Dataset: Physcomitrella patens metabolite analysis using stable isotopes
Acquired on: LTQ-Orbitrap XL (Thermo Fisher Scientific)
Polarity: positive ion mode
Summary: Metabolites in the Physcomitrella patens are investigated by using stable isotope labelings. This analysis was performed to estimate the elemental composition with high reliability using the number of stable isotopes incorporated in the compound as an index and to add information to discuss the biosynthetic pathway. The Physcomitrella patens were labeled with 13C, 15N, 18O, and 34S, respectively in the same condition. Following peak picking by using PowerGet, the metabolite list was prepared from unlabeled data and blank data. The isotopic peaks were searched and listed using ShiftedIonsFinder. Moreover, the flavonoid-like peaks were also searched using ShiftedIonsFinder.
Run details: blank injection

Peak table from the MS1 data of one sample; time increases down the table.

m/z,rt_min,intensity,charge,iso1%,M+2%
554.459,55.64,6.7e3,-,-,-
821.538,55.68,3.1e4,1,41,-
700.535,55.68,1.9e4,-,-,-
271.188,55.68,1.7e4,-,-,-
578.426,55.68,1.7e4,-,-,-
675.488,55.68,1.4e4,-,-,-
568.478,55.68,1.1e4,-,-,-
530.405,55.68,1.0e4,-,-,-
548.343,55.68,9.4e3,-,-,-
448.254,55.68,8.4e3,-,-,-
742.582,55.68,8.2e3,-,-,-
712.572,55.68,8.1e3,-,-,-
596.437,55.68,7.2e3,-,-,-
624.556,55.68,7.2e3,-,-,-
610.540,55.68,6.8e3,-,-,-
628.515,55.68,6.5e3,-,-,-
1394.826,55.73,2.7e4,1,53,-
462.451,55.73,1.1e4,-,-,-
501.319,55.73,1.1e4,-,-,-
1039.315,55.73,9.3e3,1,95,-
658.222,55.73,9.2e3,-,-,-
640.551,55.73,8.2e3,-,-,-
621.433,55.73,8.2e3,-,-,-
1388.867,55.77,1.1e4,1,87,-
562.431,55.77,1.0e4,-,-,-
544.421,55.77,9.7e3,-,-,-
677.458,55.77,9.6e3,-,-,-
476.358,55.77,8.9e3,-,-,-
550.395,55.77,7.6e3,-,-,-
760.520,55.77,7.5e3,-,-,-
548.415,55.77,7.1e3,-,-,-
528.426,55.77,7.0e3,-,-,-
438.379,55.81,1.5e4,-,-,-
793.564,55.81,7.6e3,-,-,-
458.384,55.81,7.1e3,-,-,-
542.478,55.81,6.8e3,-,-,-
623.376,55.81,6.8e3,-,-,-
1393.822,55.86,3.3e4,-,-,-
636.468,55.86,1.8e4,-,-,-
1207.733,55.86,1.3e4,1,62,-
510.436,55.86,1.0e4,-,-,-
701.523,55.86,9.8e3,-,-,-
564.338,55.86,9.5e3,-,-,-
732.489,55.86,8.9e3,-,-,-
388.269,55.86,7.1e3,-,-,-
474.306,55.86,6.6e3,-,-,-
524.452,55.90,1.8e4,-,-,-
476.431,55.90,9.7e3,-,-,-
688.535,55.90,8.6e3,-,-,-
802.590,55.90,7.7e3,-,-,-
618.385,55.90,7.3e3,-,-,-
501.376,55.94,1.7e4,-,-,-
678.479,55.94,1.3e4,-,-,-
510.400,55.94,9.0e3,-,-,-
476.394,55.94,8.5e3,-,-,-
554.478,55.94,7.9e3,-,-,-
642.566,55.94,7.5e3,-,-,-
526.322,55.94,6.7e3,-,-,-
556.442,55.98,2.3e4,-,-,-
714.536,55.98,1.9e4,-,-,-
626.572,55.98,1.4e4,-,-,-
759.276,55.98,1.2e4,-,-,-
862.588,55.98,1.0e4,-,-,-
848.573,55.98,9.2e3,-,-,-
762.499,55.98,9.1e3,-,-,-
594.369,55.98,8.8e3,-,-,-
294.263,55.98,8.6e3,-,-,-
448.399,55.98,8.5e3,-,-,-
522.473,55.98,7.7e3,-,-,-
566.426,55.98,7.3e3,-,-,-
662.484,55.98,7.2e3,-,-,-
654.566,55.98,6.8e3,-,-,-
560.452,55.98,6.8e3,-,-,-
696.613,55.98,6.7e3,-,-,-
590.389,55.98,6.6e3,-,-,-
195.087,55.98,6.1e3,-,-,-
529.458,56.02,1.6e4,-,-,-
722.491,56.02,1.4e4,-,-,-
594.457,56.02,9.2e3,-,-,-
645.477,56.02,7.5e3,-,-,-
529.371,56.07,3.2e4,-,-,-
420.368,56.07,1.6e4,-,-,-
453.355,56.07,1.0e4,-,-,-
485.404,56.07,9.2e3,-,-,-
545.345,56.07,8.7e3,-,-,-
532.353,56.07,8.0e3,-,-,-
670.598,56.07,7.8e3,-,-,-
446.119,56.07,6.8e3,-,-,-
946.199,56.07,6.8e3,-,-,-
528.301,56.07,5.8e3,-,-,-
480.426,56.11,2.9e4,-,-,-
593.366,56.11,2.8e4,-,-,-
457.350,56.11,2.4e4,-,-,-
506.369,56.11,2.2e4,-,-,-
466.410,56.11,1.9e4,-,-,-
546.400,56.11,1.8e4,-,-,-
434.420,56.11,1.7e4,-,-,-
397.292,56.11,1.5e4,-,-,-
511.324,56.11,1.4e4,-,-,-
435.368,56.11,1.0e4,-,-,-
